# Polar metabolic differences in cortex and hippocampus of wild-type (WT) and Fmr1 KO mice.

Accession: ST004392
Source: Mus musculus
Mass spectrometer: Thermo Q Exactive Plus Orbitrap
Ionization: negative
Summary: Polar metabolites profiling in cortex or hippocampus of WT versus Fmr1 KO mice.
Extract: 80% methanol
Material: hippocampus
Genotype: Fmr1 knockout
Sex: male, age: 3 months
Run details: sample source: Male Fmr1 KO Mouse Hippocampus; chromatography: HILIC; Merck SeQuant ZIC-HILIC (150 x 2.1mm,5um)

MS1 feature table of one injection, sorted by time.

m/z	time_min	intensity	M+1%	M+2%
372.105	5.46	3.8e4	-	-
232.924	5.46	3.5e4	-	-
72.992	5.46	3.2e4	-	-
129.018	5.48	1.6e5	-	-
168.049	5.48	4.8e4	-	-
201.113	5.48	4.6e4	-	-
709.019	5.48	4.5e4	-	-
187.123	5.48	4.2e4	-	-
211.008	5.48	4.0e4	-	-
186.114	5.48	3.9e4	-	-
317.285	5.48	3.4e4	-	-
120.056	5.51	1.3e5	-	-
131.035	5.51	1.2e5	-	-
157.051	5.51	1.1e5	-	-
118.040	5.51	1.1e5	-	-
130.040	5.51	1.0e5	-	-
148.051	5.51	8.7e4	-	-
147.067	5.51	7.5e4	-	-
189.077	5.51	7.3e4	-	-
144.056	5.51	6.4e4	-	-
187.061	5.51	5.4e4	-	-
146.071	5.51	5.1e4	-	-
208.072	5.51	5.0e4	-	-
261.079	5.51	4.7e4	-	-
216.089	5.51	4.4e4	-	-
233.084	5.51	4.2e4	-	-
169.085	5.51	3.7e4	-	-
198.078	5.51	3.7e4	-	-
173.046	5.51	3.5e4	-	-
461.079	5.51	3.3e4	17	-
177.077	5.51	3.2e4	-	-
228.088	5.51	3.1e4	-	-
243.100	5.51	3.0e4	-	-
83.024	5.53	3.2e5	-	-
145.051	5.53	2.6e5	-	-
365.091	5.53	1.7e5	16	-
121.051	5.53	1.2e5	-	-
134.035	5.53	1.1e5	-	-
136.050	5.53	1.0e5	-	-
150.066	5.53	1.0e5	-	-
133.051	5.53	1.0e5	-	-
123.055	5.53	9.4e4	-	-
82.040	5.53	9.0e4	-	-
186.078	5.53	7.7e4	-	-
110.035	5.53	7.7e4	-	-
175.062	5.53	5.7e4	-	-
364.095	5.53	4.6e4	-	-
114.018	5.53	4.4e4	-	-
124.050	5.53	3.9e4	-	-
89.050	5.56	1.4e5	-	-
235.039	5.56	8.8e4	16	-
247.063	5.56	5.1e4	-	-
931.998	5.56	3.3e4	-	-
302.001	5.56	3.5e4	-	-
152.001	5.58	2.3e5	-	-
129.018	5.58	1.8e5	-	-
150.016	5.58	4.6e4	-	-
492.172	5.58	3.8e4	21	-
708.350	5.60	6.4e4	-	-
144.110	5.60	3.4e4	-	-
919.487	5.60	3.1e4	-	-
182.988	5.60	3.0e4	-	-
231.098	5.61	6.5e4	-	-
89.027	5.63	3.0e5	-	-
115.075	5.63	2.7e5	-	-
89.032	5.63	5.7e4	-	-
329.048	5.63	5.0e4	-	-
306.058	5.63	3.4e4	-	-
281.089	5.63	3.4e4	13	-
470.190	5.65	3.6e4	17	-
125.035	5.65	3.1e4	-	-
199.097	5.65	3.0e4	-	-
173.092	5.68	3.0e4	-	-
579.119	5.70	4.8e4	-	-
238.095	5.70	3.1e4	-	-
305.030	5.70	5.7e4	-	-
322.114	5.72	8.9e4	-	-
505.173	5.73	3.0e4	25	-
169.017	5.75	1.7e5	-	-
536.158	5.75	8.3e4	-	-
267.085	5.75	6.6e4	-	-
847.199	5.75	3.9e4	-	-
267.054	5.75	3.2e4	-	-
237.091	5.77	2.7e5	-	-
131.035	5.77	2.0e5	-	-
120.056	5.77	1.8e5	-	-
171.067	5.77	1.6e5	-	-
543.141	5.77	1.4e5	24	-
148.051	5.77	1.4e5	-	-
162.066	5.77	8.6e4	-	-
144.056	5.77	8.0e4	-	-
133.040	5.77	6.6e4	-	-
396.116	5.77	6.5e4	-	-
213.089	5.77	6.3e4	-	-
228.089	5.77	4.6e4	-	-
210.078	5.77	4.4e4	-	-
307.054	5.77	3.9e4	-	-
89.014	5.77	3.0e4	-	-
289.056	5.78	3.1e5	-	-
557.137	5.78	3.0e5	23	6
478.162	5.78	7.7e4	-	-
573.111	5.78	4.5e4	-	-
542.144	5.78	3.8e4	-	-
146.965	5.80	3.1e5	-	-
268.071	5.80	1.6e5	-	-
162.957	5.80	5.5e4	-	-
357.089	5.80	4.7e4	-	-
139.050	5.80	3.3e4	-	-
352.051	5.82	2.4e5	12	-
308.081	5.82	7.0e4	-	-
220.178	5.82	4.8e4	-	-
290.059	5.82	4.1e4	-	-
137.060	5.82	3.8e4	-	-
293.070	5.82	3.4e4	-	-
498.339	5.82	3.2e4	-	-
351.056	5.82	3.1e4	-	-
89.027	5.84	7.2e4	-	-
418.098	5.84	6.5e4	19	-
176.056	5.84	4.0e4	-	-
642.115	5.84	3.3e4	-	-
112.050	5.87	3.0e5	-	-
121.028	5.87	2.8e5	-	-
149.046	5.87	8.9e4	-	-
89.020	5.87	8.2e4	-	-
250.068	5.87	7.8e4	-	-
213.012	5.87	5.6e4	-	-
235.953	5.87	4.8e4	-	-
225.089	5.87	4.3e4	-	-
173.117	5.87	3.3e4	-	-
527.002	5.87	3.0e4	25	-
155.009	5.89	2.6e5	8	-
449.025	5.89	7.9e4	21	-
208.028	5.89	6.4e4	-	-
313.931	5.89	4.3e4	-	-
150.039	5.89	3.4e4	-	-
111.019	5.92	2.9e5	-	-
116.049	5.92	1.1e5	-	-
272.050	5.92	1.1e5	9	-
455.153	5.92	5.6e4	20	-
236.005	5.94	1.1e5	-	-
493.146	5.94	7.6e4	24	-
477.136	5.94	6.0e4	-	-
255.019	5.94	3.4e4	-	-
253.050	5.94	5.5e4	-	-
145.051	5.96	2.9e5	-	-
91.029	5.96	2.6e5	-	-
148.051	5.96	1.8e5	-	-
131.035	5.96	1.8e5	-	-
130.040	5.96	1.7e5	-	-
121.051	5.96	1.7e5	-	-
157.051	5.96	1.6e5	-	-
82.028	5.96	1.6e5	-	-
136.051	5.96	1.6e5	-	-
134.035	5.96	1.5e5	-	-
105.045	5.96	1.4e5	-	-
159.066	5.96	1.3e5	-	-
150.066	5.96	1.3e5	-	-
147.067	5.96	1.2e5	-	-
82.040	5.96	1.1e5	-	-
131.009	5.96	1.0e5	-	-
81.044	5.96	9.7e4	-	-
189.076	5.96	9.1e4	-	-
177.077	5.96	8.6e4	-	-
93.008	5.96	7.0e4	-	-
187.062	5.96	6.8e4	-	-
95.024	5.96	6.1e4	-	-
143.082	5.96	5.9e4	-	-
142.065	5.96	5.0e4	-	-
134.071	5.96	4.9e4	-	-
151.050	5.96	4.5e4	-	-
100.039	5.96	4.4e4	-	-
230.104	5.96	4.2e4	-	-
166.061	5.96	4.1e4	-	-
96.055	5.96	4.1e4	-	-
214.072	5.96	3.2e4	-	-
143.107	5.99	2.5e5	-	-
121.040	5.99	2.3e5	-	-
169.061	5.99	1.2e5	-	-
127.050	5.99	1.0e5	-	-
88.039	6.01	2.7e5	-	-
145.061	6.01	1.5e5	-	-
103.058	6.01	5.8e4	-	-
123.901	6.01	5.3e4	-	-
188.069	6.01	4.3e4	-	-
243.146	6.01	3.4e4	-	-
270.975	6.02	4.2e4	-	-
121.028	6.04	2.8e5	-	-
225.064	6.04	1.7e5	11	-
125.071	6.04	1.2e5	-	-
143.045	6.04	6.8e4	-	-
379.100	6.04	7.5e4	-	-
265.057	6.04	4.2e4	-	-
209.054	6.06	8.2e4	-	-
107.024	6.06	6.6e4	-	-
187.062	6.06	5.3e4	-	-
265.050	6.06	3.8e4	-	-
268.059	6.06	3.7e4	-	-
96.008	6.06	3.7e4	-	-
136.039	6.06	3.4e4	-	-
231.036	6.06	3.0e4	-	-
140.985	6.08	2.8e5	-	-
132.056	6.08	2.6e5	-	-
144.029	6.08	2.2e5	-	-
155.082	6.08	2.2e5	-	-
145.051	6.08	1.9e5	-	-
126.019	6.08	1.5e5	-	-
130.040	6.08	1.3e5	-	-
131.035	6.08	1.2e5	-	-
120.056	6.08	1.1e5	-	-
157.051	6.08	1.1e5	-	-
118.040	6.08	1.0e5	-	-
148.051	6.08	9.5e4	-	-
121.051	6.08	9.1e4	-	-
133.051	6.08	8.2e4	-	-
122.035	6.08	8.2e4	-	-
134.035	6.08	7.9e4	-	-
136.051	6.08	7.4e4	-	-
124.050	6.08	5.4e4	-	-
175.062	6.08	4.5e4	-	-
137.071	6.08	3.7e4	-	-
84.044	6.08	3.3e4	-	-
361.089	6.08	3.3e4	-	-
130.050	6.11	3.2e4	-	-
320.062	6.11	5.1e4	-	-
126.986	6.13	2.9e5	-	-
90.026	6.13	2.8e5	-	-
177.033	6.13	2.4e5	-	-
116.034	6.13	1.1e5	-	-
203.067	6.13	6.8e4	-	-
336.058	6.13	3.5e4	-	-
199.015	6.13	3.0e4	-	-
89.020	6.16	4.7e4	-	-
186.114	6.16	3.3e4	-	-
119.034	6.18	1.5e5	-	-
338.073	6.18	8.8e4	15	-
148.062	6.18	6.3e4	-	-
124.985	6.18	5.7e4	-	-
155.107	6.18	4.1e4	-	-
182.988	6.18	3.1e4	-	-
143.107	6.21	2.9e5	-	-
192.033	6.21	6.4e4	-	-
93.044	6.21	6.2e4	-	-
116.070	6.23	1.3e5	-	-
264.060	6.23	9.9e4	-	-
377.049	6.23	8.0e4	16	-
125.096	6.23	3.6e4	-	-
106.980	6.25	2.6e5	-	-
137.035	6.25	1.2e5	-	-
110.035	6.25	8.8e4	-	-
186.078	6.25	7.0e4	-	-
298.957	6.25	6.5e4	-	-
144.056	6.25	5.5e4	-	-
304.053	6.25	3.9e4	-	-
317.018	6.28	2.1e5	10	-
346.082	6.28	5.4e4	-	-
110.984	6.28	3.2e4	-	-
113.023	6.28	3.1e4	-	-
79.956	6.30	2.9e5	-	-
88.039	6.30	2.6e5	-	-
125.990	6.30	1.1e5	-	-
87.007	6.30	1.1e5	-	-
129.091	6.33	2.0e5	-	-
126.904	6.33	1.7e5	-	-
376.934	6.33	1.3e5	-	-
272.972	6.33	9.5e4	-	-
348.097	6.33	4.9e4	-	-
144.957	6.33	4.9e4	-	-
164.064	6.33	3.3e4	-	-
336.079	6.33	3.1e4	-	-
188.100	6.33	3.0e4	-	-
143.107	6.35	2.5e5	-	-
121.040	6.35	2.3e5	7	-
145.051	6.35	1.9e5	-	-
124.985	6.35	1.2e5	-	-
350.109	6.35	1.2e5	-	-
148.051	6.35	1.2e5	-	-
136.051	6.35	1.1e5	-	-
118.040	6.35	9.8e4	-	-
122.035	6.35	9.7e4	-	-
124.995	6.35	9.7e4	-	-
133.051	6.35	8.8e4	-	-
147.067	6.35	7.4e4	-	-
162.066	6.35	7.2e4	-	-
107.024	6.35	7.2e4	-	-
150.066	6.35	7.2e4	-	-
175.062	6.35	6.2e4	-	-
198.078	6.35	5.6e4	-	-
146.972	6.35	5.2e4	-	-
93.008	6.35	5.1e4	-	-
189.087	6.35	4.9e4	-	-
315.003	6.35	4.7e4	-	-
125.035	6.35	4.6e4	-	-
113.034	6.35	4.6e4	-	-
146.071	6.35	4.3e4	-	-
172.062	6.35	4.3e4	-	-
124.997	6.35	4.0e4	-	-
190.072	6.35	3.7e4	-	-
186.965	6.35	3.0e4	-	-
222.098	6.37	2.2e5	-	-
146.081	6.37	1.9e5	-	-
124.995	6.37	9.6e4	-	-
78.958	6.37	7.9e4	-	-
194.939	6.37	6.1e4	-	-
89.020	6.37	5.2e4	-	-
89.026	6.37	5.0e4	-	-
207.003	6.37	3.5e4	-	-
223.028	6.37	3.4e4	-	-
89.014	6.37	3.1e4	-	-
152.046	6.37	3.0e4	-	-
99.007	6.40	1.0e5	-	-
158.045	6.40	5.7e4	-	-
369.061	6.40	4.5e4	9	-
89.021	6.42	5.9e4	-	-
359.077	6.42	4.3e4	-	-
206.046	6.42	3.9e4	-	-
709.019	6.42	3.3e4	-	-
277.025	6.47	9.8e4	-	-
708.350	6.47	3.2e4	-	-
784.151	6.50	1.7e5	-	-
174.954	6.50	6.6e4	-	-
140.965	6.50	3.1e4	-	-
153.029	6.52	1.1e5	-	-
152.022	6.52	7.7e4	-	-
156.943	6.52	4.0e4	-	-
785.154	6.54	6.9e4	-	-
195.044	6.54	5.4e4	-	-
151.039	6.54	3.2e4	-	-
391.572	6.57	6.4e4	-	-
162.959	6.57	5.6e4	-	-
233.078	6.57	4.9e4	-	-
228.932	6.57	3.8e4	-	-
204.913	6.57	3.7e4	-	-
199.133	6.57	3.2e4	-	-
128.071	6.57	3.1e4	-	-
455.098	6.57	7.3e4	-	-
111.008	6.59	1.5e5	-	-
112.050	6.62	2.7e5	-	-
108.019	6.62	1.5e5	-	-
110.975	6.62	3.6e4	-	-
137.986	6.62	3.1e4	-	-
121.028	6.64	2.8e5	-	-
114.055	6.64	2.8e5	-	-
187.097	6.64	2.7e5	-	-
159.029	6.64	1.7e5	-	-
152.022	6.64	1.2e5	-	-
188.939	6.64	5.2e4	-	-
325.042	6.64	4.6e4	-	-
213.000	6.64	4.3e4	-	-
133.991	6.64	4.0e4	-	-
256.059	6.64	3.6e4	-	-
124.049	6.64	3.1e4	-	-
220.082	6.64	3.1e4	-	-
194.905	6.66	5.7e4	-	-
219.098	6.66	3.9e4	-	-
213.143	6.66	3.3e4	-	-
112.050	6.69	2.9e5	8	-
142.998	6.69	2.3e5	-	-
108.019	6.69	1.6e5	-	-
258.921	6.69	7.2e4	-	-
116.927	6.69	5.9e4	-	-
93.008	6.69	3.7e4	-	-
198.954	6.71	7.0e4	-	-
122.966	6.71	4.9e4	-	-
147.029	6.74	1.7e5	-	-
100.984	6.74	4.5e4	-	-
112.050	6.76	3.2e5	-	-
142.997	6.76	2.6e5	-	-
107.035	6.76	2.3e5	-	-
165.076	6.76	9.6e4	-	-
130.040	6.76	5.0e4	-	-
118.040	6.76	3.8e4	-	-
107.043	6.76	3.5e4	-	-
124.039	6.76	3.4e4	-	-
143.107	6.79	2.5e5	-	-
586.096	6.79	1.7e5	21	-
83.024	6.79	1.2e5	-	-
304.067	6.79	1.2e5	13	-
145.051	6.79	8.9e4	-	-
105.045	6.79	5.3e4	-	-
148.051	6.79	5.3e4	-	-
137.035	6.79	3.1e4	-	-
121.028	6.81	3.1e5	-	-
192.087	6.81	2.0e5	-	-
95.979	6.81	1.5e5	-	-
150.041	6.81	5.3e4	-	-
240.871	6.81	3.4e4	-	-
101.023	6.83	1.2e5	-	-
294.993	6.83	8.7e4	-	-
186.114	6.83	3.5e4	-	-
137.000	6.83	3.4e4	-	-
199.097	6.83	2.9e4	-	-
117.018	6.86	1.6e5	-	-
152.001	6.86	7.8e4	-	-
196.074	6.86	7.0e4	-	-
372.971	6.86	5.7e4	-	-
187.108	6.86	4.6e4	-	-
300.040	6.86	3.9e4	-	-
77.968	6.88	7.5e4	-	-
168.077	6.88	7.0e4	-	-
259.130	6.88	4.5e4	-	-
